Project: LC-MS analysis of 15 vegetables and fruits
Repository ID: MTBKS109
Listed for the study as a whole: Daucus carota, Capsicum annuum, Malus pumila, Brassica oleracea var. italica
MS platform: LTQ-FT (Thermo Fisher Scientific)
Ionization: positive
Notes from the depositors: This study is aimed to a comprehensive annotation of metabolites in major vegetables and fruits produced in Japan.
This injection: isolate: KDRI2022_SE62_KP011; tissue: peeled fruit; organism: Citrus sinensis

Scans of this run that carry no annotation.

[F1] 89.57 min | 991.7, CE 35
419.4 (1), 478.4 (42), 496.3 (100), 510.5 (7), 599.3 (10), 932.5 (2)

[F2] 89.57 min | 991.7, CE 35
419.4 (1), 478.4 (36), 479.4 (5), 496.3 (100), 497.3 (13), 510.4 (7), 511.4 (1), 599.3 (9), 600.3 (1), 932.4 (1)

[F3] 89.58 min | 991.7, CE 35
419.4 (2), 478.4 (43), 479.4 (34), 480.4 (10), 496.4 (100), 497.4 (99), 498.4 (21), 510.5 (5), 511.6 (6), 512.5 (3), 581.5 (2), 599.3 (6), 600.3 (10), 601.3 (3), 933.7 (3), 934.5 (1), 975.6 (1)

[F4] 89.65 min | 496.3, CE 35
184.0 (33), 478.4 (100)

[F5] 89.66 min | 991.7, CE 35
478.4 (36), 479.5 (8), 496.4 (100), 497.5 (24), 510.5 (9), 511.4 (3), 599.3 (10), 600.4 (3), 932.7 (2)

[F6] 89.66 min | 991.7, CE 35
419.5 (1), 420.3 (1), 478.4 (37), 479.4 (36), 480.5 (4), 496.4 (98), 497.3 (100), 498.5 (13), 510.3 (5), 511.3 (7), 599.3 (5), 600.4 (9), 933.6 (1), 974.1 (1)

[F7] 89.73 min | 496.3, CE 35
184.0 (37), 478.5 (100)

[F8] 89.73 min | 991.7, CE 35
478.4 (36), 479.4 (36), 480.3 (4), 496.3 (99), 497.4 (100), 498.5 (14), 510.5 (6), 511.5 (5), 512.5 (1), 599.3 (7), 600.4 (14), 601.5 (1), 933.5 (2)

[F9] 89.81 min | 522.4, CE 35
184.0 (100), 504.4 (58)

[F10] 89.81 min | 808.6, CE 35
313.4 (12), 419.5 (15), 478.5 (2), 496.4 (100), 790.6 (3)

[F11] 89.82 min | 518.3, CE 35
184.0 (1), 459.3 (100), 500.5 (3)

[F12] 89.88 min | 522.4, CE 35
184.0 (100), 504.4 (63)

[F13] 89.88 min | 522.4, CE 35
184.0 (100), 185.0 (26), 478.5 (9), 504.4 (16), 505.4 (65), 514.5 (2)

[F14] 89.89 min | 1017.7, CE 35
478.5 (34), 496.4 (100), 497.3 (1), 504.4 (26), 510.4 (13), 522.4 (75), 536.5 (2), 625.4 (13), 679.2 (6), 706.0 (2), 897.1 (2), 957.8 (2), 991.4 (2), 999.7 (2)

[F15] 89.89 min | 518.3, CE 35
430.3 (1), 459.3 (100), 487.4 (1), 500.0 (3), 501.0 (2)

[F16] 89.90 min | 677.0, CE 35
269.2 (36), 307.4 (45), 334.3 (33), 362.3 (51), 369.4 (39), 392.3 (38), 417.8 (35), 423.3 (47), 495.3 (35), 517.7 (46), 519.7 (66), 534.5 (71), 561.1 (40), 572.0 (33), 603.2 (65), 641.5 (42), 658.7 (100), 659.7 (40)

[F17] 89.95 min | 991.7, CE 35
478.4 (35), 496.4 (100), 510.4 (4), 599.3 (8), 973.5 (1)

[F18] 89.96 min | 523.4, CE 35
184.0 (100), 185.1 (16), 478.4 (7), 479.5 (1), 504.4 (20), 505.4 (54), 514.1 (2)

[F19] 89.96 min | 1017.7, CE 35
478.4 (39), 496.4 (100), 504.5 (25), 510.5 (6), 522.3 (77), 536.4 (6), 625.3 (13), 679.4 (4), 687.9 (1), 822.7 (1), 929.2 (1), 940.7 (1), 958.4 (6), 961.8 (2), 991.4 (3), 997.1 (1), 998.9 (1), 1000.0 (3)

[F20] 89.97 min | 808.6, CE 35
313.4 (10), 419.5 (10), 437.4 (1), 478.5 (2), 496.4 (100), 790.6 (2)

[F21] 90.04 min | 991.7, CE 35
478.5 (43), 496.3 (100), 510.4 (7), 599.3 (10), 932.6 (2)

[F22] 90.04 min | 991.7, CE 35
478.4 (37), 479.5 (5), 496.3 (100), 497.4 (11), 510.4 (7), 511.5 (1), 599.4 (11), 600.4 (1), 932.6 (1)

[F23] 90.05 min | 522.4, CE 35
184.0 (100), 185.1 (20), 263.1 (1), 478.4 (5), 504.4 (21), 505.4 (58)

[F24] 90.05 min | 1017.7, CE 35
419.4 (3), 478.5 (34), 496.4 (100), 504.5 (33), 510.5 (10), 522.3 (66), 536.4 (3), 625.2 (8), 679.4 (3), 958.4 (1), 999.6 (4)

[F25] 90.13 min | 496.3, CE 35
184.0 (35), 478.5 (100)

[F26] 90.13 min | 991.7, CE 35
478.4 (38), 496.4 (100), 510.5 (8), 599.2 (7), 932.6 (2)

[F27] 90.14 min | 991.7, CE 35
419.4 (1), 478.4 (36), 479.5 (9), 496.3 (100), 497.4 (17), 510.4 (7), 511.3 (1), 599.3 (9), 600.3 (3), 932.6 (1)

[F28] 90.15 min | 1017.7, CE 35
419.1 (3), 478.4 (46), 479.4 (17), 496.3 (100), 497.4 (28), 504.5 (21), 505.4 (12), 510.4 (13), 511.4 (6), 522.3 (70), 523.5 (21), 536.5 (2), 625.4 (8), 626.5 (4), 679.3 (12), 958.5 (3), 991.6 (6), 999.9 (5)

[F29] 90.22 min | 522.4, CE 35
184.0 (100), 504.4 (58)

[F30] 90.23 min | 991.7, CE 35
419.4 (1), 478.4 (37), 479.4 (9), 496.3 (100), 497.4 (26), 510.4 (6), 511.4 (2), 599.4 (9), 600.4 (3)

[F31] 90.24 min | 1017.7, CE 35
478.3 (27), 479.3 (12), 496.3 (100), 497.3 (30), 504.4 (19), 505.6 (11), 510.6 (9), 511.5 (4), 522.2 (53), 523.4 (13), 536.4 (4), 620.7 (4), 625.3 (7), 626.4 (4), 679.4 (7), 764.3 (2), 959.5 (2), 991.4 (2)

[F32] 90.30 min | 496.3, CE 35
184.0 (33), 478.4 (100)

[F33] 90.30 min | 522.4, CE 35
184.0 (100), 504.4 (61)

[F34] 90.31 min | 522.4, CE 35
184.0 (100), 185.0 (47), 186.1 (31), 229.1 (1), 248.1 (1), 260.2 (2), 314.3 (1), 336.5 (1), 478.4 (6), 493.4 (2), 496.4 (2), 497.4 (1), 504.4 (3), 505.7 (24), 506.5 (91), 507.6 (2), 515.0 (4)

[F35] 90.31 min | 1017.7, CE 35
419.1 (5), 478.5 (38), 479.4 (13), 496.4 (100), 497.4 (37), 504.3 (25), 505.4 (18), 510.6 (15), 522.3 (89), 523.3 (24), 578.2 (2), 625.3 (11), 626.2 (5), 679.4 (3), 680.4 (7), 741.7 (2), 958.4 (5), 959.6 (7)

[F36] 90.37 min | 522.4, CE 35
184.0 (100), 504.4 (57)

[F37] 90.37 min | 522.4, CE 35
184.0 (100), 185.0 (38), 186.1 (18), 313.4 (1), 335.3 (1), 362.1 (1), 420.2 (1), 478.4 (3), 482.9 (1), 495.1 (1), 496.4 (2), 504.5 (4), 505.4 (28), 506.4 (77), 507.5 (2)

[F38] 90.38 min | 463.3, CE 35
209.0 (10), 261.3 (13), 269.9 (10), 290.7 (12), 329.4 (20), 331.1 (12), 337.3 (41), 345.3 (11), 359.4 (10), 361.4 (14), 375.3 (18), 387.6 (13), 401.4 (11), 403.5 (42), 405.3 (79), 431.2 (18), 445.2 (100), 446.3 (14)

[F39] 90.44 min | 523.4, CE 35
184.0 (100), 185.1 (16), 504.4 (26), 505.4 (47)

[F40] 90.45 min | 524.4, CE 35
184.0 (100), 185.0 (38), 186.0 (26), 478.4 (1), 482.8 (1), 504.6 (4), 505.4 (27), 506.4 (78), 507.3 (2)

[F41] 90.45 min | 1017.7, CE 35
419.3 (5), 478.4 (36), 496.3 (100), 504.5 (28), 510.4 (8), 522.3 (64), 536.6 (2), 620.4 (3), 625.3 (6), 679.5 (6), 846.0 (2), 869.3 (3), 958.5 (8), 971.2 (3), 981.0 (2), 983.8 (2), 991.0 (2), 999.4 (2)

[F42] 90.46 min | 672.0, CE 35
307.1 (11), 339.2 (13), 453.6 (10), 467.4 (13), 497.3 (20), 515.0 (10), 524.5 (12), 541.4 (14), 551.3 (20), 557.9 (11), 567.1 (31), 597.5 (13), 611.3 (11), 625.5 (16), 636.5 (10), 653.4 (66), 654.2 (25), 655.2 (100)

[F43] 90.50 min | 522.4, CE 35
184.0 (100), 185.0 (22), 504.5 (16), 505.4 (61)

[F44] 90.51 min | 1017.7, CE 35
419.5 (5), 445.2 (3), 478.4 (27), 485.1 (1), 496.4 (100), 497.0 (2), 504.5 (37), 510.5 (10), 522.4 (53), 536.3 (2), 625.4 (6), 679.4 (8), 689.5 (1), 846.9 (1), 919.2 (1), 940.8 (2), 957.8 (4), 958.8 (2)

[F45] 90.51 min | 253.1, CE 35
126.9 (22), 129.0 (12), 150.9 (100), 167.0 (9), 174.8 (5), 177.1 (7), 179.1 (5), 185.0 (7), 193.1 (11), 195.1 (11), 197.1 (7), 206.9 (13), 211.2 (6), 217.1 (23), 225.1 (24), 235.2 (81), 238.0 (9), 253.1 (69)

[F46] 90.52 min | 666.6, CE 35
309.1 (22), 335.2 (22), 386.0 (21), 397.1 (20), 401.4 (35), 417.3 (22), 421.1 (19), 465.4 (19), 478.7 (28), 549.9 (23), 588.8 (25), 592.5 (39), 596.6 (44), 606.6 (33), 631.5 (45), 634.5 (46), 648.5 (100), 649.3 (37)

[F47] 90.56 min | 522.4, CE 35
184.0 (100), 185.0 (18), 504.4 (22), 505.4 (54)

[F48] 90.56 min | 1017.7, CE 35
478.5 (47), 479.3 (3), 483.7 (3), 496.4 (97), 504.6 (39), 508.2 (5), 510.5 (24), 522.5 (100), 536.2 (5), 553.5 (4), 625.3 (29), 660.3 (6), 679.3 (7), 753.5 (4), 761.5 (7), 873.5 (4), 958.7 (6), 964.4 (4)

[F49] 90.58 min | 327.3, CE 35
97.1 (3), 111.0 (2), 129.0 (3), 130.0 (3), 142.9 (2), 154.9 (2), 213.2 (2), 214.1 (8), 227.4 (2), 228.1 (5), 249.2 (2), 250.2 (7), 267.9 (2), 282.3 (10), 292.2 (6), 297.2 (2), 309.7 (17), 310.3 (100)

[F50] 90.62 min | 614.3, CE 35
265.1 (23), 299.2 (29), 352.8 (23), 363.3 (21), 379.3 (36), 386.3 (29), 440.7 (30), 468.2 (29), 543.6 (36), 555.3 (29), 564.4 (23), 565.5 (23), 567.0 (54), 568.2 (100), 578.7 (75), 579.8 (25), 596.9 (89), 597.6 (22)

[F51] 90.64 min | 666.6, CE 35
294.5 (28), 311.1 (28), 318.4 (41), 333.2 (28), 383.1 (36), 460.4 (26), 514.8 (27), 564.4 (27), 577.3 (33), 578.7 (25), 598.8 (25), 606.4 (53), 620.5 (47), 631.3 (45), 636.5 (35), 648.5 (74), 649.3 (100), 657.5 (66)

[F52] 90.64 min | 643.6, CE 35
277.3 (20), 283.3 (26), 294.8 (43), 335.3 (70), 365.2 (22), 381.4 (20), 385.4 (24), 427.2 (23), 453.4 (29), 467.3 (20), 555.5 (23), 568.2 (40), 569.2 (27), 585.5 (27), 612.2 (39), 625.3 (100), 626.1 (31), 643.7 (26)

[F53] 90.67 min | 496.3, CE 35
184.0 (32), 478.4 (100)

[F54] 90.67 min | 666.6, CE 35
230.5 (14), 279.6 (36), 309.3 (22), 311.4 (14), 323.5 (22), 326.0 (15), 436.4 (16), 451.5 (13), 494.5 (27), 564.2 (52), 608.5 (17), 609.7 (15), 616.3 (18), 620.1 (41), 620.7 (27), 636.5 (15), 648.1 (30), 649.1 (100)

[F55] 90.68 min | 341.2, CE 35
108.9 (2), 120.9 (3), 135.0 (3), 143.0 (2), 157.0 (2), 159.0 (2), 169.1 (2), 173.1 (4), 183.0 (3), 187.1 (2), 247.2 (4), 283.2 (2), 285.2 (4), 295.2 (3), 299.2 (3), 305.2 (4), 313.3 (3), 323.2 (100)

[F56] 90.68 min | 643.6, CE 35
223.2 (11), 335.1 (33), 336.4 (12), 434.5 (12), 481.4 (10), 491.2 (21), 495.5 (19), 511.7 (10), 513.0 (13), 539.0 (11), 541.2 (11), 555.1 (11), 569.4 (12), 576.8 (12), 583.1 (14), 612.4 (18), 625.3 (100), 626.2 (24)

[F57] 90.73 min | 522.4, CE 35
184.0 (100), 504.4 (69)

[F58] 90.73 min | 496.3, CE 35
184.0 (39), 478.4 (100)

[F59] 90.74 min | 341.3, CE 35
121.1 (3), 135.1 (3), 142.9 (3), 149.1 (2), 169.1 (3), 173.0 (5), 183.0 (3), 187.0 (4), 211.0 (2), 223.2 (2), 245.2 (2), 247.2 (5), 257.0 (2), 283.0 (2), 285.1 (5), 295.3 (3), 305.2 (5), 323.3 (100)

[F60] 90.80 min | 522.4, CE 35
184.0 (100), 504.4 (58)
